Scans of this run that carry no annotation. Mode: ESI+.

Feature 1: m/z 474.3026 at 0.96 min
strong (>30%): 114.1006 474.3027
medium (5-30%): 115.1035 160.1118

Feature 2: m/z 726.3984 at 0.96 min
strong (>30%): 100.0834 216.0854 726.3977
medium (5-30%): 144.0782 217.0904 244.1204 405.2343 437.1891 438.1892
weak (<5%): 581.2864

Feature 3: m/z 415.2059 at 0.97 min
strong (>30%): 119.0589
medium (5-30%): 107.0580 120.0627 135.0562
weak (<5%): 91.0246

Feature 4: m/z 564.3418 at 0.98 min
strong (>30%): 100.0829 131.0240 306.1379 437.2380
medium (5-30%): 86.0651 114.0641 114.1004 307.1417 438.2408 564.3413

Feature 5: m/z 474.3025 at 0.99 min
strong (>30%): 114.1006 474.3017
medium (5-30%): 115.1045 160.1113

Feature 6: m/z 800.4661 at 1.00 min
strong (>30%): 156.0801 213.1434 404.1579 782.4538 800.4636
medium (5-30%): 128.0805 397.3001 437.1890 531.2607 783.4573

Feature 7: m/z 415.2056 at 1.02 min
strong (>30%): 119.0591
medium (5-30%): 91.0240 107.0573 120.0633 131.0242 135.0556 248.0231 265.9901
weak (<5%): 105.0429 230.0099

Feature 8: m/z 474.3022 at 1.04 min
strong (>30%): 114.1006 474.3018
medium (5-30%): 100.0834 115.1040 160.1118

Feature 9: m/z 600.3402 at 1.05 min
strong (>30%): 277.1777 600.3403
medium (5-30%): 114.1011 131.0242 154.0626 164.0475 295.1868 328.1214 329.1245 346.1328

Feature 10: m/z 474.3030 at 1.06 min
strong (>30%): 100.0830 114.1004 474.3025
medium (5-30%): 115.1040 160.1117
weak (<5%): 101.0861

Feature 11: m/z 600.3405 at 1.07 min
strong (>30%): 277.1761 600.3408
medium (5-30%): 114.1009 131.0240 154.0627 164.0471 295.1860 328.1218 329.1233 346.1339

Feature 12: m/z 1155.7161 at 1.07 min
strong (>30%): 114.1008 578.3583 579.3611
medium (5-30%): 115.1038 580.3606

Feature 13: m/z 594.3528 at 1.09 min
strong (>30%): 114.1006 158.0954
medium (5-30%): 115.1041 131.0242 140.0830 168.0816 210.1317 306.1382 307.1422 594.3532

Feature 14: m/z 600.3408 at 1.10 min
strong (>30%): 277.1771 328.1209 600.3398
medium (5-30%): 114.1008 131.0239 154.0610 164.0473 329.1217 346.1315 487.2153

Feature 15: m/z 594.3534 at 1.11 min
strong (>30%): 114.1005 158.0955
medium (5-30%): 115.1038 131.0242 140.0825 168.0813 210.1318 306.1378 307.1410 594.3522

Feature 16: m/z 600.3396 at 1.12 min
strong (>30%): 600.3406
medium (5-30%): 114.1009 131.0241 154.0611 164.0466 277.1771 278.1803 328.1215 329.1229 346.1300

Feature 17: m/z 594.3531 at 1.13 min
strong (>30%): 114.1007 158.0957
medium (5-30%): 115.1042 131.0242 140.0830 168.0814 210.1320 306.1380 307.1413 594.3535

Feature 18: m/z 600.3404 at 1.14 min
strong (>30%): 114.1008 600.3403
medium (5-30%): 131.0242 154.0616 158.0966 164.0471 277.1762 328.1225 329.1272 346.1324

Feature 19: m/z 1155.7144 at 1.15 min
strong (>30%): 114.1006 578.3580 579.3593
medium (5-30%): 115.1052 580.3654

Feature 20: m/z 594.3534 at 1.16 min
strong (>30%): 114.1006 158.0956
medium (5-30%): 115.1041 131.0242 140.0835 168.0813 210.1318 306.1380 307.1422 594.3517

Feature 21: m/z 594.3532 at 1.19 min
strong (>30%): 114.1005 158.0955
medium (5-30%): 115.1032 131.0241 140.0830 168.0809 182.1345 210.1314 306.1381 594.3530

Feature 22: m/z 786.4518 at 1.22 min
strong (>30%): 128.0808 156.0794 213.1424 418.1732 768.4381 786.4507
medium (5-30%): 182.0982 333.1164 545.2779 769.4391

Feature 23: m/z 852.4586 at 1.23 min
strong (>30%): 852.4592
medium (5-30%): 698.3209 699.3262
weak (<5%): 335.2222 583.2478 584.2612 764.7192 834.4460 849.4852 850.4485

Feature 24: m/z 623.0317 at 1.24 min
strong (>30%): 477.9854 540.0043 558.0156 623.0316
medium (5-30%): 331.9449 393.9639 413.9718 415.9676 455.9832 475.9894

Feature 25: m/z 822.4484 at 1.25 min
strong (>30%): 822.4473
medium (5-30%): 553.2459 668.3097
weak (<5%): 458.1722 554.2489 669.3111 670.3157 757.3036 820.4288 820.4904

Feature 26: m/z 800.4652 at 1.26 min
strong (>30%): 142.0627 199.1260 383.2832 418.1740 531.2611 782.4554 783.4611 800.4671
medium (5-30%): 333.1170 419.1774

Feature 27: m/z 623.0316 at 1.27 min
strong (>30%): 477.9864 540.0045 623.0322
medium (5-30%): 331.9443 393.9638 413.9705 415.9653 455.9837 475.9907 558.0156

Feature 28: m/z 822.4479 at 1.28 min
strong (>30%): 822.4479
medium (5-30%): 553.2460 668.3096
weak (<5%): 386.1457 458.1684 554.2485 555.2473 669.3135 670.3157 820.4839

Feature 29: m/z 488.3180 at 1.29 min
strong (>30%): 114.1006 488.3180
medium (5-30%): 115.1045 160.1118

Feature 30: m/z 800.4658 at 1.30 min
strong (>30%): 142.0626 199.1260 383.2836 418.1739 782.4548 783.4579 800.4655
medium (5-30%): 156.0256 333.1180 531.2626

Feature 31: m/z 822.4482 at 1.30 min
strong (>30%): 822.4479
medium (5-30%): 553.2446 668.3107
weak (<5%): 386.1430 440.1578 458.1700 554.2492 669.3124 670.3141

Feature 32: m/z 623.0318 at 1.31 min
strong (>30%): 477.9855 540.0040 623.0314
medium (5-30%): 393.9640 413.9712 415.9673 455.9828 475.9902 541.0067 558.0142

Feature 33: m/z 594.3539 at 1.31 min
strong (>30%): 114.1006 128.1182
medium (5-30%): 129.1212 131.0243 158.0952 168.0805 306.1377 307.1445 592.3723 594.3519

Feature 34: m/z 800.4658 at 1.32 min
strong (>30%): 142.0626 199.1259 383.2841 418.1740 782.4545 783.4572 800.4644
medium (5-30%): 114.0639 333.1179 531.2623

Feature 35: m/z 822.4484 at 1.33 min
strong (>30%): 822.4479
medium (5-30%): 553.2449 668.3102
weak (<5%): 386.1452 440.1575 458.1667 554.2479 555.2430 669.3143 670.3121

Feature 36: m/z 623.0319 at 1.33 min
strong (>30%): 540.0040 623.0314
medium (5-30%): 393.9636 413.9699 415.9672 455.9828 475.9901 477.9865 541.0071 558.0147

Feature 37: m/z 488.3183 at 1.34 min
strong (>30%): 114.1006 488.3180
medium (5-30%): 115.1039 160.1113

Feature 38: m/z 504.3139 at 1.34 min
strong (>30%): 114.1008 176.1081 504.3142
medium (5-30%): 177.1113

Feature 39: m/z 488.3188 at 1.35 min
strong (>30%): 114.1006 488.3182
medium (5-30%): 115.1038 160.1116

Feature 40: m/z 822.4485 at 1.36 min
strong (>30%): 822.4478
medium (5-30%): 553.2448 668.3099
weak (<5%): 386.1476 440.1564 458.1692 554.2486 555.2473 669.3135 670.3118

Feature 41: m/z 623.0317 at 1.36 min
strong (>30%): 477.9864 540.0042 623.0315
medium (5-30%): 393.9642 413.9707 415.9672 455.9836 475.9897 541.0071 558.0156

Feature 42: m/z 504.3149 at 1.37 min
strong (>30%): 114.1004 176.1079 504.3124
medium (5-30%): 177.1096
weak (<5%): 115.1038

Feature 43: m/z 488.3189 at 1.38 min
strong (>30%): 114.1006 488.3180
medium (5-30%): 115.1039 160.1116

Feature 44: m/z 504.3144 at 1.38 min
strong (>30%): 114.1005 176.1082 504.3138
medium (5-30%): 177.1111
weak (<5%): 115.1037

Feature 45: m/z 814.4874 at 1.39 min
strong (>30%): 156.0797 213.1422 243.1549 418.1738 796.4739 814.4885
medium (5-30%): 128.0823 182.0989 572.3181 699.4183

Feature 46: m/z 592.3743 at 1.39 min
strong (>30%): 114.1006 128.1180
medium (5-30%): 115.1039 129.1210 306.1382 307.1268 325.1367 592.3737
weak (<5%): 128.0830

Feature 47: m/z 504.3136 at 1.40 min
strong (>30%): 114.1006 176.1077 504.3139
medium (5-30%): 177.1111

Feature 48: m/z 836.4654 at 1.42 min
strong (>30%): 836.4655
medium (5-30%): 682.3251 833.4930
weak (<5%): 156.0820 567.2614 568.2673 590.3368 683.3267 684.3225 834.4949

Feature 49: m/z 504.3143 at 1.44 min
strong (>30%): 114.1003 176.1078 504.3140
medium (5-30%): 177.1113

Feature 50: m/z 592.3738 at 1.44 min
strong (>30%): 114.1004 128.1184
medium (5-30%): 115.1045 129.1232 306.1359 307.1269 325.1353
weak (<5%): 592.3747

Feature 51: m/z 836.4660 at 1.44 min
strong (>30%): 836.4660
medium (5-30%): 567.2595 682.3261
weak (<5%): 156.0780 568.2641 683.3304 721.4160 775.4763 833.4975 834.4911

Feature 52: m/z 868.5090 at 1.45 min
strong (>30%): 868.5095
medium (5-30%): 836.4801 837.4858
weak (<5%): 321.2052 540.2999 721.4184 722.4181 753.4344 838.4833 866.4871

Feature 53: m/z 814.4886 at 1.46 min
strong (>30%): 128.0824 156.0795 243.1563 418.1733 796.4716 814.4880
medium (5-30%): 182.0976 213.1426 572.3235 699.4180

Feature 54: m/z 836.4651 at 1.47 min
strong (>30%): 836.4659
medium (5-30%): 682.3283
weak (<5%): 567.2595 568.2616 683.3263 686.3242 721.4063 774.4740 833.4902 834.4973

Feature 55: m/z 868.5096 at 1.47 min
strong (>30%): 868.5080
medium (5-30%): 836.4755 837.4830
weak (<5%): 321.2033 510.3004 601.3663 721.4247 753.4376 838.4904 866.4662

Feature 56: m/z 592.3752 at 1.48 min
strong (>30%): 114.1009
medium (5-30%): 115.1014 128.1172 307.1273 309.1647 325.1356 592.3759
weak (<5%): 323.1307

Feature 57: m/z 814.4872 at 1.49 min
strong (>30%): 128.0821 156.0799 182.0976 213.1433 243.1564 418.1755 572.3173 796.4719 814.4871
medium (5-30%): 797.4713

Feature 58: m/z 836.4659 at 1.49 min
strong (>30%): 836.4703
medium (5-30%): 567.2610 682.3218
weak (<5%): 386.1490 568.2651 683.3314 684.3340 686.3295 833.4971 834.4979

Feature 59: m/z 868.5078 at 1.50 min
strong (>30%): 868.5089
medium (5-30%): 836.4849
weak (<5%): 222.1302 321.2084 721.4180 722.4112 753.4421 837.4887 838.4897 866.4745

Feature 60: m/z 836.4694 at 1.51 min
strong (>30%): 836.4670
medium (5-30%): 567.2607 682.3254 834.4933
weak (<5%): 156.0792 568.2679 683.3267 748.4325 833.5021 834.4404

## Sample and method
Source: Moorena bouillonii
Acquired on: impact HD
Setting: Guam
Extract: dichloromethane-methanol (2:1)
Shrimp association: nonshrimp
Material: cyanobacterial biomass
Latitude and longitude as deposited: 13.44 N, 144.64 E
Study: Moorena bouillonii extracts
